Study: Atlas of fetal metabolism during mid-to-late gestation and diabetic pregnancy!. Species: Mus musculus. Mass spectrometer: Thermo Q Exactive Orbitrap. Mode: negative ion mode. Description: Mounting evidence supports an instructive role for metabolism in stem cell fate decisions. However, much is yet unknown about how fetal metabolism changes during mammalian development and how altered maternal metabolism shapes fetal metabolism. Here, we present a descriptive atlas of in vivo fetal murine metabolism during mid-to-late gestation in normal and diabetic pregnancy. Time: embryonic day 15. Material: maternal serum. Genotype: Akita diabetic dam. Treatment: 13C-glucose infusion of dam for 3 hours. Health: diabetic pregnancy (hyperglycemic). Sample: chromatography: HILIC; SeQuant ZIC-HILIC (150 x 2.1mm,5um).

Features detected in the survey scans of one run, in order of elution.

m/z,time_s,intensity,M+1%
454.135,457,1.4e5,-
196.027,457,1.2e5,-
161.055,457,1.2e5,-
341.108,457,1.1e5,-
239.076,457,1.1e5,-
446.149,457,1.0e5,-
148.050,457,9.4e4,-
259.056,457,8.6e4,-
173.055,457,7.8e4,-
98.023,457,7.2e4,-
171.076,457,6.7e4,-
159.028,457,6.3e4,-
459.119,460,3.4e5,34
168.023,460,2.6e5,-
170.995,460,2.1e5,-
251.051,460,1.9e5,-
371.081,460,1.8e5,-
294.074,460,1.7e5,-
218.066,460,1.5e5,-
137.006,460,1.5e5,-
225.098,460,1.2e5,-
257.035,460,7.9e4,-
122.001,460,7.5e4,-
103.002,460,7.1e4,-
419.060,463,3.6e5,-
144.005,463,3.5e5,-
444.170,463,1.6e5,-
264.108,463,9.7e4,-
291.022,466,4.1e5,-
512.101,466,3.6e5,-
584.077,466,2.5e5,68
454.043,466,1.9e5,-
493.113,466,1.9e5,-
461.082,466,1.4e5,-
130.999,466,1.3e5,-
839.128,466,1.1e5,-
182.989,466,1.1e5,-
114.054,466,6.9e4,-
328.865,469,4.4e5,-
328.990,469,4.1e5,-
328.957,469,3.9e5,-
462.066,469,3.6e5,-
291.050,469,3.5e5,-
164.025,469,2.4e5,-
344.004,469,2.0e5,-
823.150,469,1.9e5,46
545.102,469,1.4e5,-
540.115,469,7.4e4,-
291.209,472,3.8e5,-
291.109,472,2.4e5,-
311.018,472,2.2e5,-
576.089,472,1.6e5,-
824.585,472,1.2e5,-
384.987,472,1.0e5,-
484.097,472,7.8e4,-
86.022,472,7.6e4,-
337.018,474,4.2e5,-
663.058,474,3.9e5,24
80.120,474,3.7e5,-
73.231,474,3.7e5,-
725.058,474,3.4e5,-
168.005,474,3.4e5,-
329.531,474,3.3e5,-
169.975,474,3.2e5,-
583.171,474,3.0e5,-
166.508,474,2.9e5,-
600.117,474,2.4e5,-
284.031,474,1.9e5,-
601.120,474,1.7e5,-
973.624,474,1.2e5,-
516.115,474,1.0e5,-
73.230,474,1.0e5,-
272.032,474,1.0e5,-
182.937,474,8.8e4,-
125.985,474,8.6e4,-
239.139,474,6.3e4,-
170.117,474,6.1e4,-
163.981,477,4.8e5,-
156.028,477,4.2e5,-
164.019,477,4.0e5,-
816.095,477,4.0e5,95
155.971,477,3.9e5,-
72.771,477,3.4e5,-
808.106,477,3.4e5,124
156.016,477,3.3e5,-
163.996,477,3.2e5,-
329.085,477,3.2e5,-
329.073,477,3.1e5,-
164.026,477,2.9e5,-
321.040,477,2.9e5,28
328.997,477,2.8e5,-
369.008,477,2.6e5,-
244.000,477,2.5e5,-
156.027,477,2.5e5,-
273.072,477,2.4e5,-
313.093,477,2.2e5,-
91.242,477,2.1e5,-
312.984,477,2.1e5,-
71.454,477,1.9e5,-
71.567,477,1.8e5,-
156.030,477,1.6e5,-
90.970,477,1.6e5,-
268.054,477,1.5e5,-
253.030,477,1.4e5,-
156.036,477,1.3e5,-
315.110,477,1.2e5,-
476.082,477,1.1e5,-
123.041,477,1.1e5,-
183.990,477,1.1e5,-
212.064,477,1.0e5,-
140.001,477,1.0e5,-
256.054,477,9.8e4,-
153.997,477,8.5e4,-
71.677,477,6.6e4,-
145.036,481,4.5e5,-
247.092,481,3.5e5,-
78.263,481,3.2e5,-
647.080,481,3.0e5,48
329.111,481,2.8e5,-
164.038,481,2.7e5,-
291.148,481,2.5e5,-
827.079,481,2.3e5,-
942.170,481,1.8e5,-
941.169,481,1.6e5,-
110.007,481,1.5e5,-
810.103,481,1.5e5,-
470.080,481,1.4e5,-
800.117,481,1.4e5,123
826.079,481,1.2e5,-
228.022,481,8.9e4,-
312.901,484,3.8e5,-
290.946,484,3.4e5,-
155.999,484,3.3e5,-
335.033,484,2.7e5,-
155.968,484,2.2e5,-
369.059,484,9.0e4,-
244.058,484,6.9e4,-
504.124,487,3.3e5,-
488.146,487,3.1e5,40
88.039,487,9.6e4,-
101.059,490,4.1e5,-
242.996,490,3.1e5,-
252.017,490,1.5e5,-
166.027,490,1.1e5,-
569.104,490,9.3e4,-
168.080,490,9.0e4,-
182.897,490,8.7e4,-
182.954,490,7.1e4,-
382.099,490,6.7e4,-
439.037,490,6.3e4,-
279.232,490,3.9e4,-
94.969,490,2.6e4,-
160.060,493,2.6e5,-
341.998,493,2.2e5,-
177.039,493,1.7e5,-
607.129,493,1.5e5,-
130.049,493,7.9e4,-
289.994,493,6.8e4,-
251.051,493,5.9e4,-
300.047,493,5.8e4,-
296.987,493,5.2e4,-
437.035,493,4.4e4,-
438.036,493,4.1e4,-
632.169,493,3.9e4,-
257.035,493,2.9e4,-
166.049,493,2.9e4,-
233.077,496,3.5e5,8
166.021,496,3.0e5,-
286.001,496,2.9e5,12
115.038,496,1.0e5,-
667.054,496,9.6e4,50
683.031,496,6.1e4,42
150.038,496,5.4e4,-
167.056,496,4.7e4,-
186.039,496,4.3e4,-
80.963,496,3.9e4,-
671.050,496,3.8e4,-
254.033,496,3.6e4,-
171.065,496,3.3e4,-
184.951,496,3.2e4,-
687.026,496,3.0e4,-
307.079,496,2.3e4,-
177.991,499,3.3e5,-
294.991,499,1.8e5,-
182.954,499,8.5e4,-
305.098,499,6.0e4,-
263.009,499,5.6e4,-
162.047,499,5.6e4,-
327.067,499,5.2e4,-
195.032,499,5.0e4,-
209.011,499,3.5e4,-
371.081,499,2.3e4,-
199.054,499,1.6e4,-
224.022,503,4.2e5,-
341.107,503,1.4e5,24
210.050,503,7.4e4,-
191.046,503,7.3e4,-
463.095,503,5.5e4,-
374.977,503,5.4e4,-
218.029,503,4.3e4,-
152.045,503,4.1e4,-
483.108,503,3.8e4,-
251.040,503,3.0e4,-
209.060,503,2.8e4,-
485.064,503,2.6e4,-
347.127,503,2.6e4,-
343.044,503,2.3e4,-
180.065,503,1.9e4,-
85.028,506,2.4e5,-
363.032,506,1.7e5,-
313.003,506,1.6e5,-
229.010,506,1.5e5,-
381.042,506,1.4e5,-
337.040,506,1.1e5,-
365.034,506,1.0e5,-
190.947,506,8.2e4,-
355.050,506,7.6e4,-
80.973,506,7.1e4,-
260.022,506,6.8e4,-
130.997,506,5.4e4,-
648.197,506,5.1e4,-
168.048,506,4.7e4,-
217.014,506,4.6e4,-
312.007,506,4.4e4,-
468.956,506,4.3e4,-
146.026,506,4.2e4,-
533.133,506,3.8e4,-
397.078,506,3.8e4,-
191.007,506,3.0e4,-
129.013,506,2.9e4,-
124.039,506,1.9e4,-
172.996,509,4.9e5,8
165.039,509,2.6e5,-
372.969,509,1.4e5,-
427.051,509,9.8e4,-
409.041,509,9.3e4,-
83.012,509,8.1e4,-
382.044,509,7.8e4,-
194.028,509,7.6e4,-
197.038,509,7.5e4,-
115.049,509,7.3e4,-
385.061,509,6.8e4,-
147.075,509,6.7e4,-
389.983,509,5.3e4,-
400.053,509,5.2e4,-
369.981,509,5.1e4,-
147.034,509,4.6e4,-
303.130,509,4.0e4,-
293.996,509,3.7e4,-
215.049,509,3.4e4,-
426.055,509,3.3e4,-
696.008,509,2.7e4,-
192.012,509,2.4e4,-
220.146,509,1.7e4,-
166.013,512,2.6e5,-
390.980,512,2.1e5,14
99.007,512,1.9e5,-
210.027,512,1.2e5,-
147.009,512,8.0e4,-
191.027,512,7.4e4,-
241.011,512,7.1e4,-
122.023,512,6.9e4,-
505.077,512,6.5e4,36
191.050,512,6.4e4,-
182.899,512,6.3e4,-
368.983,512,5.5e4,-
426.020,512,5.4e4,-
120.011,512,5.3e4,-
147.049,512,5.3e4,-
191.025,512,4.7e4,-
371.972,512,4.0e4,-
208.045,512,3.7e4,-
293.011,512,3.6e4,-
209.039,512,3.3e4,-
129.036,512,3.3e4,-
204.050,512,3.0e4,-
134.034,512,2.9e4,-
129.023,512,2.9e4,-
407.075,512,2.8e4,-
367.050,512,2.8e4,-
212.039,512,2.7e4,-
450.946,512,2.6e4,-
161.007,512,2.6e4,-
178.070,512,2.5e4,-
677.038,512,2.5e4,-
205.158,512,2.1e4,-
371.045,512,1.9e4,-
94.982,512,1.7e4,-
178.033,515,1.4e5,-
364.983,515,9.4e4,-
382.994,515,8.4e4,-
521.055,515,7.4e4,-
152.979,515,7.0e4,-
258.037,515,6.4e4,-
184.966,515,4.8e4,-
213.000,515,4.8e4,-
298.022,515,4.4e4,-
545.173,515,4.4e4,-
128.979,515,4.3e4,-
174.050,515,4.3e4,-
448.111,515,4.0e4,-
563.184,515,4.0e4,-
339.055,515,3.9e4,-
171.040,515,3.6e4,-
190.983,515,2.3e4,-
192.971,515,2.1e4,-
353.148,519,3.0e5,-
185.075,519,1.3e5,-
253.049,519,9.7e4,-
147.047,519,7.1e4,-
352.144,519,5.4e4,-
251.002,519,5.2e4,-
129.033,519,4.0e4,-
316.033,519,3.7e4,-
260.992,519,3.5e4,-
182.929,519,3.5e4,-
229.092,519,2.6e4,-
540.115,519,2.2e4,-
335.137,519,2.2e4,-
337.030,519,1.7e4,-
527.059,519,1.6e4,-
100.984,523,2.6e5,-
431.113,523,1.6e5,28
223.044,523,1.5e5,-
449.124,523,1.4e5,23
189.003,523,1.2e5,-
259.012,523,1.2e5,-
357.102,523,9.7e4,-
428.967,523,7.7e4,-
172.956,523,7.6e4,-
116.958,523,4.2e4,-
122.966,523,4.0e4,-
321.165,523,3.7e4,-
198.953,523,3.6e4,-
105.036,523,3.4e4,-
238.126,523,3.3e4,-
437.134,523,2.8e4,-
467.956,523,2.7e4,-
369.008,523,2.7e4,-
375.129,523,2.4e4,-
455.144,523,2.3e4,-
758.000,523,2.1e4,-
258.920,523,2.1e4,-
206.045,523,2.0e4,-
160.023,525,3.6e5,-
261.072,525,3.3e5,9
398.128,525,2.1e5,17
131.033,525,2.1e5,-
313.170,525,9.4e4,-
261.027,525,7.8e4,-
239.033,525,6.2e4,-
145.006,525,5.2e4,-
310.160,525,2.9e4,-
238.107,525,2.8e4,-
310.999,525,2.7e4,-
114.026,525,2.6e4,-
145.004,525,2.4e4,-
184.060,525,2.2e4,-
366.984,525,2.0e4,-
243.507,525,1.7e4,-
136.990,525,1.6e4,-
148.023,529,1.4e5,-
116.927,529,6.1e4,-
194.905,529,5.1e4,-
94.991,529,3.9e4,-
101.012,529,3.8e4,-
260.088,529,3.8e4,-
403.073,529,3.8e4,-
355.086,529,3.3e4,-
293.175,529,2.0e4,-
135.028,532,2.6e5,-
337.064,532,2.4e5,-
163.023,532,1.4e5,-
145.031,532,1.4e5,-
144.966,532,1.3e5,-
274.140,532,1.1e5,-
240.018,532,6.3e4,-
237.987,532,6.0e4,-
199.054,532,3.9e4,-
144.988,532,3.6e4,-
100.996,532,3.3e4,-
196.044,532,2.9e4,-
248.076,532,2.8e4,-
307.006,535,3.2e5,-
288.995,535,2.8e5,-
207.013,535,2.7e5,-
254.912,535,2.7e5,-
242.990,535,2.6e5,-
174.945,535,1.7e5,-
221.059,535,1.4e5,-
291.011,535,1.2e5,-
182.991,535,9.6e4,-
194.995,535,9.3e4,-
145.060,535,8.1e4,-
182.899,535,7.0e4,-
359.048,535,6.9e4,-
96.954,535,6.5e4,-
236.901,535,5.8e4,-
525.940,535,5.6e4,-
333.057,535,5.6e4,-
